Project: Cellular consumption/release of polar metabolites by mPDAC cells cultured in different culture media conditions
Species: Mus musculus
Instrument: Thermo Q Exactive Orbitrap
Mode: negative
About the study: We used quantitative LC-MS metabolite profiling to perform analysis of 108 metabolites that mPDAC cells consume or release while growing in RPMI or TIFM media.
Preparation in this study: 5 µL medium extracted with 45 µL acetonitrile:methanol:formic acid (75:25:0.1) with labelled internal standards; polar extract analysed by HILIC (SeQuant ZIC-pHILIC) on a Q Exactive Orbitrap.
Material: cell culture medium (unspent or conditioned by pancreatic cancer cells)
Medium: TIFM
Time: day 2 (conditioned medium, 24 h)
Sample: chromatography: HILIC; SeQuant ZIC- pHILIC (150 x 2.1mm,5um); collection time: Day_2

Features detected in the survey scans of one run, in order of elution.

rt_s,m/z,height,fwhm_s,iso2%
615,254.044,4.7e4,6,-
615,280.009,4.6e4,6,-
615,242.963,3.4e4,22,-
615,147.039,2.9e4,5,-
615,227.080,2.5e4,8,-
616,282.012,2.0e5,8,-
616,316.113,1.9e5,11,-
616,287.111,1.6e5,8,-
616,283.010,1.0e5,8,-
616,279.002,1.0e5,7,-
616,284.101,9.8e4,8,-
616,280.000,8.2e4,6,-
616,203.035,7.7e4,8,-
616,249.999,7.5e4,8,-
616,225.112,5.9e4,12,-
616,185.024,5.6e4,5,-
616,169.100,5.6e4,37,-
616,293.178,4.7e4,34,-
616,234.072,4.2e4,5,-
616,170.014,3.6e4,7,-
616,182.014,3.3e4,6,-
616,193.037,3.3e4,8,-
616,411.093,3.2e4,12,-
617,106.043,1.3e5,7,-
617,208.085,8.8e4,14,-
617,188.095,5.7e4,13,-
617,76.034,4.8e4,9,-
617,284.140,4.8e4,12,-
617,354.084,4.7e4,9,-
617,109.051,4.3e4,12,-
617,237.007,4.0e4,6,-
617,288.999,3.3e4,5,-
617,189.079,2.7e4,17,-
617,268.097,2.2e4,6,-
617,135.946,2.1e4,14,-
618,150.024,2.2e5,6,-
618,170.998,2.0e5,21,-
618,151.056,1.6e5,12,-
618,306.079,8.7e4,8,-
618,219.040,7.7e4,6,-
618,326.112,6.4e4,7,-
618,200.025,6.3e4,8,-
618,115.004,5.7e4,13,-
618,327.027,5.3e4,7,-
618,238.130,4.7e4,45,-
618,331.129,4.4e4,8,-
618,166.027,3.8e4,24,-
618,301.902,3.0e4,5,-
618,171.068,2.9e4,13,-
619,266.942,2.2e5,9,-
619,317.099,1.6e5,14,-
619,397.992,1.5e5,7,-
619,151.045,1.4e5,5,-
619,403.008,8.7e4,13,-
619,326.030,7.4e4,8,-
619,141.276,7.3e4,7,-
619,284.953,7.2e4,7,-
619,226.096,6.9e4,15,-
619,290.140,5.7e4,11,-
619,188.418,5.5e4,15,-
619,381.102,5.5e4,6,-
619,334.102,5.1e4,25,-
619,137.992,3.5e4,12,-
619,152.004,3.0e4,19,-
619,78.036,2.9e4,7,-
619,85.206,2.7e4,7,-
621,219.067,1.7e5,11,-
621,465.160,5.8e4,7,-
621,135.032,4.9e4,33,-
621,256.744,3.8e4,25,-
621,192.025,3.3e4,37,-
621,158.588,3.2e4,15,-
621,98.795,3.2e4,9,-
621,105.986,3.1e4,15,-
621,109.794,2.9e4,24,-
622,263.057,2.2e5,8,-
622,271.319,5.3e4,6,-
622,138.034,4.4e4,9,-
622,167.031,4.4e4,5,-
622,298.061,4.2e4,11,-
622,250.852,4.1e4,21,-
622,104.004,3.8e4,18,-
622,260.791,3.6e4,9,-
622,436.950,3.4e4,20,-
622,104.414,3.3e4,28,-
622,211.733,3.2e4,18,-
622,81.553,3.0e4,26,-
622,85.200,2.7e4,12,-
622,116.027,2.6e4,21,-
623,123.903,1.2e5,117,-
623,271.063,9.1e4,11,-
623,205.037,5.8e4,15,-
623,293.045,5.7e4,13,-
623,205.875,4.2e4,26,-
623,586.766,4.0e4,27,-
623,667.095,3.8e4,9,-
623,384.522,3.8e4,21,-
623,411.495,3.4e4,25,-
623,115.603,3.4e4,24,-
623,168.752,3.4e4,35,-
